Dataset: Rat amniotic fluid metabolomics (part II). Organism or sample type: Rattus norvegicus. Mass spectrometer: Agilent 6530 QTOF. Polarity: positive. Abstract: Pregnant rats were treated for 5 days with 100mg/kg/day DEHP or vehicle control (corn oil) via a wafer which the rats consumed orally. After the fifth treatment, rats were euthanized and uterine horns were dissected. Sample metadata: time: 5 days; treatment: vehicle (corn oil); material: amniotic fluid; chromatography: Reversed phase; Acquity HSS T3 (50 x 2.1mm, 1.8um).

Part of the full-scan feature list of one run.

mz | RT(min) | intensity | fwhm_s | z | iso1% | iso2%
545.827 | 23.98 | 2.0e3 | 3 | - | - | -
748.570 | 23.99 | 2.5e3 | 4 | - | - | -
802.536 | 24.00 | 8.4e3 | 8 | 1 | 51 | 24
407.770 | 24.01 | 2.4e3 | 5 | - | - | -
378.752 | 24.01 | 1.9e3 | 6 | - | - | -
778.533 | 24.01 | 9.7e3 | 6 | 1 | 58 | -
757.555 | 24.01 | 3.9e3 | 6 | - | - | -
381.751 | 24.01 | 2.8e3 | 5 | - | - | -
756.545 | 24.02 | 9.8e3 | 4 | 2 | 67 | -
401.764 | 24.02 | 9.2e3 | 4 | 2 | 40 | -
783.518 | 24.02 | 7.9e3 | 4 | 1 | 65 | 62
798.533 | 24.02 | 7.4e3 | 5 | 1 | 61 | -
777.512 | 24.02 | 5.1e3 | 6 | - | - | -
731.540 | 24.02 | 4.9e3 | 5 | 1 | 71 | 45
788.025 | 24.02 | 4.0e3 | 4 | - | - | -
732.032 | 24.02 | 3.7e3 | 3 | 2 | 94 | -
751.534 | 24.02 | 3.2e3 | 2 | 2 | 95 | -
776.573 | 24.02 | 2.6e3 | 4 | - | - | -
808.517 | 24.02 | 2.5e3 | 7 | - | - | -
797.486 | 24.02 | 2.4e3 | 3 | - | - | -
742.535 | 24.02 | 2.4e3 | 4 | - | - | -
791.028 | 24.02 | 2.4e3 | 3 | - | - | -
399.765 | 24.02 | 2.3e3 | 5 | - | - | -
400.251 | 24.02 | 2.2e3 | 5 | - | - | -
782.533 | 24.02 | 2.0e3 | 4 | - | - | -
783.014 | 24.02 | 1.8e3 | 4 | - | - | -
809.509 | 24.02 | 1.8e3 | 3 | - | - | -
805.504 | 24.03 | 6.1e3 | 4 | 1 | 55 | 56
373.263 | 24.03 | 5.6e3 | 3 | 2 | 35 | -
795.509 | 24.03 | 4.0e3 | 5 | - | - | -
408.236 | 24.03 | 3.3e3 | 7 | - | - | -
855.521 | 24.03 | 3.1e3 | 5 | 1 | 62 | 39
741.531 | 24.03 | 3.0e3 | 4 | - | - | -
781.538 | 24.03 | 2.2e3 | 5 | - | - | -
379.256 | 24.03 | 2.2e3 | 6 | - | - | -
723.877 | 24.03 | 2.2e3 | 4 | 3 | 75 | -
759.535 | 24.03 | 2.1e3 | 5 | - | - | -
744.204 | 24.03 | 1.9e3 | 2 | 3 | 136 | -
494.685 | 24.04 | 4.1e3 | 4 | 3 | 105 | -
423.241 | 24.04 | 2.4e3 | 3 | - | - | -
789.042 | 24.04 | 2.2e3 | 3 | - | - | -
830.567 | 24.05 | 6.8e3 | 5 | 1 | 53 | -
409.232 | 24.05 | 2.0e3 | 4 | - | - | -
724.567 | 24.06 | 8.7e3 | 3 | - | - | -
434.762 | 24.06 | 5.8e3 | 5 | 2 | 59 | -
752.526 | 24.06 | 4.6e3 | 7 | 1 | 52 | 27
202.997 | 24.06 | 2.7e3 | 30 | - | - | -
304.943 | 24.06 | 2.1e3 | 5 | - | - | -
167.062 | 24.07 | 4.9e3 | 4 | - | - | -
437.361 | 24.07 | 2.3e3 | 3 | - | - | -
403.757 | 24.07 | 1.9e3 | 5 | - | - | -
390.372 | 24.08 | 6.6e3 | 3 | - | - | -
368.389 | 24.08 | 3.5e3 | 3 | - | - | -
167.067 | 24.09 | 4.9e3 | 9 | - | - | -
806.568 | 24.10 | 8.8e3 | 4 | 1 | 54 | -
382.235 | 24.10 | 2.0e3 | 6 | - | - | -
422.762 | 24.11 | 9.0e3 | 5 | 2 | 65 | -
796.507 | 24.11 | 7.3e3 | 4 | 1 | 47 | 23
437.726 | 24.11 | 3.4e3 | 4 | 2 | 51 | -
736.568 | 24.11 | 2.8e3 | 3 | 1 | 66 | -
450.300 | 24.11 | 2.4e3 | 3 | - | - | -
397.755 | 24.12 | 4.3e3 | 13 | 2 | 63 | -
161.969 | 24.12 | 3.0e3 | 3 | - | - | -
424.727 | 24.12 | 2.5e3 | 3 | - | - | -
295.196 | 24.13 | 2.8e3 | 8 | - | - | -
766.537 | 24.13 | 2.3e3 | 5 | 1 | 48 | -
133.971 | 24.13 | 2.2e3 | 7 | - | - | -
929.754 | 24.14 | 3.0e3 | 17 | 1 | 55 | -
855.736 | 24.14 | 3.0e3 | 17 | - | - | -
884.767 | 24.14 | 1.9e3 | 10 | - | - | -
290.933 | 24.15 | 2.2e3 | 17 | - | - | -
751.572 | 24.16 | 5.8e3 | 5 | 1 | 48 | 21
730.590 | 24.16 | 5.4e3 | 3 | 1 | 27 | -
907.771 | 24.16 | 5.0e3 | 17 | 1 | 66 | -
438.347 | 24.16 | 3.5e3 | 4 | 1 | 41 | -
445.369 | 24.16 | 3.3e3 | 10 | 1 | 34 | -
877.734 | 24.16 | 2.2e3 | 12 | - | - | -
416.369 | 24.16 | 2.0e3 | 3 | - | - | -
384.273 | 24.16 | 9.9e3 | 5 | 2 | 50 | -
853.725 | 24.16 | 8.7e3 | 16 | - | - | -
185.109 | 24.16 | 5.3e3 | 16 | - | - | -
367.336 | 24.16 | 4.9e3 | 5 | 1 | 29 | -
481.401 | 24.16 | 4.3e3 | 4 | 1 | 43 | -
485.360 | 24.16 | 3.6e3 | 15 | - | - | -
272.949 | 24.16 | 2.9e3 | 3 | - | - | -
465.390 | 24.16 | 2.4e3 | 5 | - | - | -
927.741 | 24.17 | 4.8e3 | 17 | - | - | -
360.323 | 24.17 | 4.1e3 | 13 | 1 | 30 | -
851.709 | 24.17 | 2.5e3 | 17 | - | - | -
127.979 | 24.18 | 6.4e3 | 12 | - | - | -
369.354 | 24.18 | 5.2e3 | 14 | - | - | -
304.947 | 24.18 | 2.2e3 | 12 | - | - | -
905.767 | 24.19 | 2.0e3 | 15 | - | - | -
318.942 | 24.19 | 1.9e3 | 6 | - | - | -
687.549 | 24.19 | 1.9e3 | 16 | - | - | -
429.372 | 24.20 | 3.8e3 | 4 | 1 | 40 | -
928.744 | 24.20 | 3.1e3 | 17 | - | - | -
879.739 | 24.20 | 1.8e3 | 16 | - | - | -
751.552 | 24.21 | 5.3e3 | 4 | - | - | -
170.993 | 24.21 | 2.0e3 | 3 | - | - | -
752.026 | 24.22 | 3.4e3 | 5 | - | - | -
437.734 | 24.22 | 3.1e3 | 7 | 2 | 73 | -
812.498 | 24.23 | 8.2e3 | 6 | 1 | 47 | 45
816.511 | 24.23 | 5.2e3 | 7 | 1 | 49 | -
450.733 | 24.23 | 4.5e3 | 6 | 2 | 40 | -
395.233 | 24.23 | 3.7e3 | 8 | - | - | -
834.484 | 24.23 | 3.1e3 | 6 | - | - | -
295.194 | 24.23 | 2.3e3 | 24 | - | - | -
730.578 | 24.23 | 2.1e3 | 4 | - | - | -
908.471 | 24.23 | 1.9e3 | 3 | - | - | -
394.742 | 24.24 | 4.6e3 | 6 | - | - | -
738.046 | 24.24 | 3.4e3 | 4 | 2 | 111 | -
741.052 | 24.24 | 2.9e3 | 4 | 2 | 81 | -
785.529 | 24.24 | 2.3e3 | 4 | - | - | -
795.558 | 24.24 | 2.3e3 | 5 | - | - | -
128.981 | 24.24 | 2.3e3 | 6 | - | - | -
395.741 | 24.24 | 2.2e3 | 6 | 2 | 74 | -
445.717 | 24.24 | 2.0e3 | 6 | 1 | 47 | -
790.540 | 24.24 | 2.0e3 | 5 | - | - | -
381.255 | 24.25 | 2.8e3 | 4 | 2 | 49 | -
414.249 | 24.25 | 2.4e3 | 4 | 2 | 57 | -
764.525 | 24.26 | 4.4e3 | 4 | 1 | 53 | -
305.018 | 24.26 | 2.8e3 | 19 | - | - | -
788.536 | 24.26 | 2.8e3 | 5 | - | - | -
786.521 | 24.26 | 2.7e3 | 4 | 1 | 76 | -
311.147 | 24.26 | 2.2e3 | 4 | - | - | -
786.510 | 24.26 | 2.6e3 | 6 | 1 | 81 | -
908.482 | 24.26 | 2.1e3 | 5 | 1 | 64 | -
133.971 | 24.26 | 1.9e3 | 9 | - | - | -
791.541 | 24.27 | 3.6e3 | 4 | 2 | 74 | -
888.504 | 24.27 | 2.0e3 | 11 | - | - | -
890.522 | 24.27 | 2.0e3 | 6 | 1 | 62 | -
887.517 | 24.27 | 1.9e3 | 4 | - | - | -
739.572 | 24.28 | 7.9e3 | 4 | - | - | -
378.272 | 24.28 | 5.6e3 | 5 | 2 | 39 | -
896.538 | 24.28 | 4.1e3 | 5 | 1 | 53 | -
487.742 | 24.28 | 1.8e3 | 4 | - | - | -
367.336 | 24.29 | 6.4e3 | 5 | 1 | 36 | -
717.589 | 24.29 | 4.8e3 | 5 | 1 | 47 | -
384.337 | 24.29 | 2.6e3 | 3 | - | - | -
365.317 | 24.30 | 3.2e3 | 3 | - | - | -
877.735 | 24.30 | 1.8e3 | 6 | - | - | -
100.964 | 24.31 | 2.2e3 | 7 | - | - | -
389.740 | 24.32 | 7.4e3 | 4 | 2 | 48 | -
361.168 | 24.33 | 6.8e3 | 5 | 1 | 27 | 42
762.511 | 24.33 | 4.5e3 | 4 | 1 | 56 | -
741.533 | 24.33 | 3.6e3 | 4 | - | - | -
779.539 | 24.33 | 2.9e3 | 7 | 2 | 89 | -
958.489 | 24.33 | 1.9e3 | 9 | 1 | 83 | 58
128.976 | 24.33 | 1.8e3 | 5 | - | - | -
475.741 | 24.34 | 6.4e3 | 6 | 2 | 56 | -
874.513 | 24.34 | 4.6e3 | 5 | - | - | -
462.742 | 24.34 | 4.5e3 | 5 | - | - | -
820.529 | 24.34 | 2.7e3 | 5 | 1 | 60 | -
343.195 | 24.34 | 2.6e3 | 5 | - | - | -
463.250 | 24.34 | 2.6e3 | 5 | - | - | -
857.512 | 24.34 | 2.5e3 | 2 | - | - | -
813.537 | 24.34 | 2.3e3 | 7 | 2 | 80 | -
470.728 | 24.34 | 2.3e3 | 5 | 2 | 54 | -
858.504 | 24.34 | 2.2e3 | 6 | 1 | 59 | -
563.017 | 24.34 | 1.8e3 | 4 | - | - | -
884.497 | 24.35 | 7.1e3 | 5 | 1 | 53 | 57
810.530 | 24.35 | 7.0e3 | 3 | 2 | 77 | -
419.749 | 24.35 | 6.9e3 | 5 | 2 | 56 | -
811.026 | 24.35 | 5.4e3 | 5 | 2 | 89 | -
591.265 | 24.35 | 4.7e3 | 8 | - | - | -
874.501 | 24.35 | 3.9e3 | 5 | 1 | 56 | -
835.534 | 24.35 | 3.4e3 | 4 | 2 | 104 | -
412.760 | 24.35 | 3.2e3 | 4 | 2 | 49 | -
876.477 | 24.35 | 2.8e3 | 6 | 1 | 63 | -
577.285 | 24.35 | 2.3e3 | 8 | - | - | -
770.532 | 24.35 | 1.8e3 | 7 | 1 | 60 | 40
476.304 | 24.36 | 1.8e3 | 5 | - | - | -
742.537 | 24.36 | 8.5e3 | 5 | 1 | 46 | 14
789.543 | 24.37 | 7.1e3 | 5 | 2 | 89 | -
720.554 | 24.37 | 5.5e3 | 5 | 1 | 47 | -
379.755 | 24.37 | 4.3e3 | 5 | 2 | 47 | -
798.530 | 24.37 | 3.6e3 | 6 | 2 | 106 | -
824.035 | 24.37 | 2.1e3 | 7 | 2 | 81 | -
414.749 | 24.38 | 2.7e3 | 6 | - | - | -
405.313 | 24.38 | 2.2e3 | 4 | - | - | -
538.519 | 24.38 | 2.1e3 | 3 | - | - | -
827.606 | 24.39 | 6.5e3 | 5 | - | - | -
854.562 | 24.39 | 5.9e3 | 6 | 1 | 62 | -
407.751 | 24.39 | 4.5e3 | 5 | - | - | -
753.588 | 24.39 | 2.2e3 | 5 | - | - | -
435.770 | 24.39 | 2.0e3 | 4 | 2 | 70 | -
385.284 | 24.39 | 1.9e3 | 5 | - | - | -
842.522 | 24.40 | 7.5e3 | 5 | 1 | 49 | 25
777.543 | 24.40 | 6.5e3 | 4 | 2 | 92 | -
860.500 | 24.40 | 5.6e3 | 5 | 1 | 54 | -
422.288 | 24.40 | 5.3e3 | 4 | - | - | -
407.747 | 24.40 | 5.2e3 | 6 | - | - | -
850.508 | 24.40 | 3.3e3 | 3 | - | - | -
786.534 | 24.40 | 3.1e3 | 4 | - | - | -
408.749 | 24.40 | 2.9e3 | 6 | 2 | 49 | -
787.527 | 24.40 | 2.6e3 | 5 | 2 | 57 | -
934.495 | 24.40 | 2.5e3 | 10 | 1 | 63 | -
833.559 | 24.40 | 2.3e3 | 6 | - | - | -
852.473 | 24.40 | 2.2e3 | 3 | - | - | -
290.926 | 24.40 | 1.8e3 | 5 | - | - | -
463.741 | 24.41 | 5.0e3 | 5 | 2 | 55 | -
450.741 | 24.41 | 3.6e3 | 6 | 2 | 53 | -
422.785 | 24.41 | 3.3e3 | 5 | - | - | -
339.170 | 24.41 | 2.3e3 | 4 | - | - | -
458.728 | 24.41 | 1.9e3 | 5 | - | - | -
834.521 | 24.41 | 1.8e3 | 8 | - | - | -
319.200 | 24.41 | 1.8e3 | 5 | - | - | -
127.956 | 24.41 | 8.0e3 | 4 | - | - | -
400.760 | 24.41 | 2.5e3 | 6 | 2 | 52 | -
146.958 | 24.42 | 3.3e3 | 25 | - | - | -
128.981 | 24.42 | 2.6e3 | 10 | - | - | -
191.020 | 24.42 | 2.1e3 | 23 | - | - | -
167.062 | 24.43 | 4.4e3 | 6 | - | - | -
309.210 | 24.43 | 2.0e3 | 4 | - | - | -
806.053 | 24.44 | 1.9e3 | 7 | - | - | -
127.963 | 24.45 | 8.6e3 | 5 | - | - | -
161.971 | 24.45 | 2.5e3 | 12 | - | - | -
286.932 | 24.45 | 1.8e3 | 12 | - | - | -
826.614 | 24.46 | 5.4e3 | 4 | - | - | -
788.523 | 24.46 | 5.2e3 | 4 | 1 | 68 | -
305.020 | 24.46 | 2.5e3 | 9 | - | - | -
898.553 | 24.46 | 4.2e3 | 5 | 1 | 62 | -
888.524 | 24.47 | 3.9e3 | 6 | 1 | 44 | 48
714.544 | 24.47 | 2.7e3 | 5 | 1 | 48 | -
272.945 | 24.47 | 2.6e3 | 12 | - | - | -
290.935 | 24.47 | 2.4e3 | 8 | - | - | -
892.535 | 24.47 | 2.1e3 | 6 | - | - | -
692.561 | 24.47 | 1.8e3 | 5 | - | - | -
144.976 | 24.48 | 4.8e3 | 14 | - | - | -
504.346 | 24.48 | 2.8e3 | 7 | 1 | 34 | -
142.030 | 24.48 | 2.2e3 | 6 | - | - | -
488.748 | 24.48 | 1.9e3 | 4 | - | - | -
831.062 | 24.48 | 1.9e3 | 3 | - | - | -
185.109 | 24.49 | 5.1e3 | 9 | - | - | -
167.066 | 24.49 | 4.8e3 | 13 | - | - | -
390.752 | 24.49 | 2.7e3 | 4 | - | - | -
133.969 | 24.49 | 1.8e3 | 4 | - | - | -
149.954 | 24.49 | 1.8e3 | 24 | - | - | -
768.548 | 24.50 | 7.0e3 | 7 | 1 | 49 | -
392.763 | 24.50 | 3.5e3 | 4 | - | - | -
117.957 | 24.50 | 2.1e3 | 18 | - | - | -
318.945 | 24.50 | 2.0e3 | 8 | - | - | -
178.950 | 24.50 | 2.0e3 | 10 | - | - | -
746.570 | 24.51 | 4.8e3 | 5 | 1 | 43 | -
451.376 | 24.51 | 2.3e3 | 4 | - | - | -
485.360 | 24.51 | 2.2e3 | 8 | 1 | 44 | -
747.569 | 24.51 | 2.2e3 | 5 | - | - | -
191.020 | 24.51 | 1.9e3 | 6 | - | - | -
770.518 | 24.51 | 7.8e3 | 6 | 1 | 58 | 19
445.367 | 24.51 | 3.4e3 | 5 | 1 | 37 | -
214.984 | 24.51 | 2.5e3 | 28 | - | - | -
158.995 | 24.51 | 2.5e3 | 44 | - | - | -
535.435 | 24.51 | 2.0e3 | 5 | - | - | -
515.372 | 24.52 | 3.4e3 | 5 | 1 | 43 | 26
497.397 | 24.53 | 7.8e3 | 4 | 1 | 29 | 11
395.228 | 24.53 | 2.6e3 | 14 | - | - | -
305.017 | 24.53 | 2.5e3 | 8 | - | - | -
908.779 | 24.53 | 2.5e3 | 6 | - | - | -
586.518 | 24.56 | 2.6e3 | 5 | 1 | 51 | -
309.207 | 24.56 | 2.4e3 | 9 | - | - | -
905.765 | 24.56 | 2.2e3 | 11 | - | - | -
170.992 | 24.56 | 1.8e3 | 16 | - | - | -
127.956 | 24.56 | 8.4e3 | 7 | - | - | -
812.553 | 24.56 | 3.7e3 | 9 | - | - | -
304.261 | 24.56 | 2.4e3 | 14 | - | - | -
105.474 | 24.56 | 1.9e3 | 92 | - | - | -
876.795 | 24.57 | 2.1e3 | 12 | - | - | -
805.546 | 24.58 | 5.0e3 | 7 | - | - | -
427.254 | 24.58 | 3.8e3 | 6 | 2 | 74 | -
255.944 | 24.58 | 1.9e3 | 61 | - | - | -
927.741 | 24.59 | 4.5e3 | 15 | - | - | -
811.555 | 24.59 | 3.2e3 | 6 | - | - | -
751.076 | 24.59 | 2.8e3 | 4 | - | - | -
813.549 | 24.59 | 2.4e3 | 8 | - | - | -
833.566 | 24.59 | 2.0e3 | 6 | - | - | -
816.047 | 24.59 | 1.9e3 | 4 | - | - | -
768.554 | 24.60 | 6.0e3 | 11 | - | - | -
821.575 | 24.60 | 4.3e3 | 5 | - | - | -
874.550 | 24.60 | 3.4e3 | 9 | 1 | 58 | 30
709.561 | 24.60 | 3.1e3 | 6 | 1 | 48 | -
786.034 | 24.60 | 2.9e3 | 4 | 1 | 42 | -
414.777 | 24.60 | 2.7e3 | 5 | 2 | 56 | -
789.055 | 24.60 | 2.6e3 | 5 | 1 | 74 | -
868.538 | 24.60 | 2.4e3 | 6 | 1 | 64 | 46
826.603 | 24.60 | 2.3e3 | 5 | - | - | -
822.564 | 24.60 | 2.2e3 | 3 | - | - | -
721.571 | 24.60 | 2.0e3 | 3 | - | - | -
866.523 | 24.60 | 1.8e3 | 11 | - | - | -
747.526 | 24.61 | 8.8e3 | 4 | - | - | -
402.762 | 24.61 | 8.7e3 | 4 | 2 | 56 | -
752.596 | 24.61 | 7.2e3 | 3 | - | - | -
767.571 | 24.61 | 6.7e3 | 2 | - | - | -
718.574 | 24.61 | 6.3e3 | 4 | 1 | 53 | 18
750.558 | 24.61 | 3.2e3 | 4 | - | - | -
851.706 | 24.61 | 2.9e3 | 12 | - | - | -
774.032 | 24.61 | 2.8e3 | 7 | - | - | -
764.533 | 24.61 | 2.8e3 | 2 | - | - | -
410.756 | 24.61 | 2.7e3 | 3 | - | - | -
744.006 | 24.61 | 2.6e3 | 2 | - | - | -
777.061 | 24.61 | 2.4e3 | 4 | 2 | 143 | -
877.741 | 24.61 | 2.2e3 | 4 | - | - | -
477.393 | 24.61 | 1.9e3 | 5 | - | - | -
765.024 | 24.61 | 1.9e3 | 2 | - | - | -
855.738 | 24.61 | 7.5e3 | 10 | 1 | 61 | 27
907.770 | 24.61 | 4.9e3 | 15 | 1 | 72 | 33
360.324 | 24.61 | 4.4e3 | 12 | 1 | 29 | -
669.556 | 24.61 | 3.8e3 | 5 | 1 | 51 | -
762.486 | 24.61 | 3.6e3 | 3 | - | - | -
378.766 | 24.61 | 3.5e3 | 4 | 2 | 61 | -
816.564 | 24.61 | 3.3e3 | 4 | - | - | -
905.757 | 24.61 | 3.1e3 | 5 | 1 | 57 | -
928.743 | 24.61 | 2.6e3 | 15 | - | - | -
929.752 | 24.61 | 2.6e3 | 15 | 1 | 54 | -
879.738 | 24.61 | 2.5e3 | 14 | 1 | 53 | -
931.770 | 24.61 | 2.3e3 | 14 | 1 | 72 | -
795.561 | 24.61 | 2.1e3 | 3 | - | - | -
214.918 | 24.62 | 7.2e3 | 259 | - | - | -
407.327 | 24.62 | 3.7e3 | 3 | - | - | -
834.593 | 24.62 | 3.0e3 | 6 | - | - | -
436.778 | 24.62 | 2.3e3 | 4 | - | - | -
711.553 | 24.62 | 2.1e3 | 14 | - | - | -
856.576 | 24.63 | 4.8e3 | 12 | 1 | 56 | -
561.450 | 24.63 | 1.9e3 | 6 | - | - | -
778.546 | 24.63 | 1.9e3 | 6 | 2 | 65 | -
406.750 | 24.64 | 5.8e3 | 6 | 2 | 57 | -
797.554 | 24.64 | 4.1e3 | 5 | 1 | 65 | -
417.771 | 24.64 | 1.9e3 | 7 | - | - | -
819.558 | 24.65 | 5.3e3 | 3 | - | - | -
793.586 | 24.65 | 3.8e3 | 6 | - | - | -
812.521 | 24.65 | 2.4e3 | 5 | - | - | -
829.619 | 24.66 | 9.5e3 | 5 | - | - | -
813.522 | 24.66 | 2.1e3 | 2 | 2 | 53 | -
591.265 | 24.66 | 4.7e3 | 6 | - | - | -
423.294 | 24.66 | 3.7e3 | 4 | - | - | -
577.285 | 24.66 | 3.1e3 | 5 | 1 | 51 | -
415.770 | 24.66 | 3.0e3 | 12 | 2 | 66 | -
783.037 | 24.66 | 2.3e3 | 7 | 2 | 105 | -
446.731 | 24.66 | 2.2e3 | 7 | - | - | -
821.535 | 24.66 | 2.0e3 | 4 | 1 | 68 | -
754.042 | 24.67 | 7.4e3 | 4 | 1 | 29 | 12
836.499 | 24.67 | 6.6e3 | 5 | 1 | 62 | -
762.530 | 24.67 | 5.1e3 | 4 | 2 | 74 | -
354.196 | 24.67 | 3.6e3 | 5 | - | - | -
787.542 | 24.67 | 3.3e3 | 4 | 2 | 85 | -
910.492 | 24.67 | 2.7e3 | 6 | 1 | 62 | -
828.486 | 24.67 | 2.6e3 | 3 | - | - | -
170.989 | 24.67 | 1.9e3 | 8 | - | - | -
395.750 | 24.68 | 8.7e3 | 6 | 2 | 45 | -
591.262 | 24.68 | 4.4e3 | 6 | 1 | 43 | -
396.748 | 24.68 | 4.3e3 | 6 | 2 | 50 | -
826.508 | 24.68 | 4.0e3 | 5 | - | - | -
764.547 | 24.68 | 3.2e3 | 4 | 1 | 45 | -
438.742 | 24.68 | 3.0e3 | 6 | 2 | 45 | -
886.508 | 24.68 | 2.4e3 | 5 | - | - | -
452.244 | 24.68 | 2.2e3 | 6 | - | - | -
827.499 | 24.68 | 1.9e3 | 6 | - | - | -
816.524 | 24.69 | 6.7e3 | 3 | - | - | -
479.331 | 24.69 | 2.1e3 | 4 | - | - | -
794.569 | 24.71 | 4.0e3 | 11 | 1 | 60 | -
615.143 | 24.71 | 2.8e3 | 4 | 1 | 61 | 48
610.186 | 24.71 | 2.5e3 | 3 | 1 | 58 | -
182.972 | 24.71 | 3.5e3 | 5 | - | - | -
295.197 | 24.72 | 2.1e3 | 9 | - | - | -
834.594 | 24.72 | 2.1e3 | 3 | - | - | -
229.943 | 24.72 | 2.0e3 | 4 | - | - | -
144.975 | 24.73 | 4.4e3 | 9 | - | - | -
561.449 | 24.73 | 3.5e3 | 4 | - | - | -
309.209 | 24.73 | 2.1e3 | 8 | - | - | -
155.126 | 24.73 | 2.0e3 | 7 | - | - | -
807.578 | 24.74 | 7.8e3 | 5 | - | - | -
395.247 | 24.74 | 5.8e3 | 5 | - | - | -
772.534 | 24.74 | 5.4e3 | 4 | 1 | 69 | -
158.996 | 24.74 | 2.6e3 | 8 | - | - | -
167.063 | 24.75 | 4.7e3 | 5 | - | - | -
304.944 | 24.75 | 2.3e3 | 7 | - | - | -
403.771 | 24.76 | 7.3e3 | 6 | 2 | 59 | -
185.108 | 24.76 | 4.8e3 | 14 | - | - | -
853.723 | 24.76 | 2.7e3 | 6 | - | - | -
412.767 | 24.76 | 2.0e3 | 7 | - | - | -
793.575 | 24.76 | 2.9e3 | 4 | - | - | -
144.979 | 24.77 | 5.1e3 | 25 | - | - | -
818.565 | 24.77 | 2.1e3 | 5 | - | - | -
795.560 | 24.77 | 1.8e3 | 4 | - | - | -
378.752 | 24.78 | 3.2e3 | 3 | - | - | -
770.059 | 24.78 | 2.8e3 | 7 | 1 | 34 | -
766.572 | 24.79 | 6.6e3 | 9 | 1 | 55 | -
718.543 | 24.79 | 3.2e3 | 4 | 1 | 64 | -
766.567 | 24.80 | 6.9e3 | 6 | 1 | 52 | -
843.528 | 24.80 | 3.7e3 | 8 | - | - | -
391.776 | 24.80 | 3.0e3 | 7 | 2 | 53 | -
815.554 | 24.80 | 2.2e3 | 8 | - | - | -
451.748 | 24.81 | 4.9e3 | 7 | 2 | 57 | -
401.769 | 24.81 | 3.4e3 | 2 | 2 | 44 | -
409.757 | 24.81 | 3.2e3 | 6 | 2 | 44 | -
744.589 | 24.81 | 2.7e3 | 9 | - | - | -
836.514 | 24.81 | 2.6e3 | 5 | - | - | -
459.736 | 24.81 | 2.6e3 | 7 | - | - | -
839.525 | 24.81 | 2.1e3 | 6 | 2 | 78 | -
862.512 | 24.81 | 7.9e3 | 6 | 1 | 51 | 57
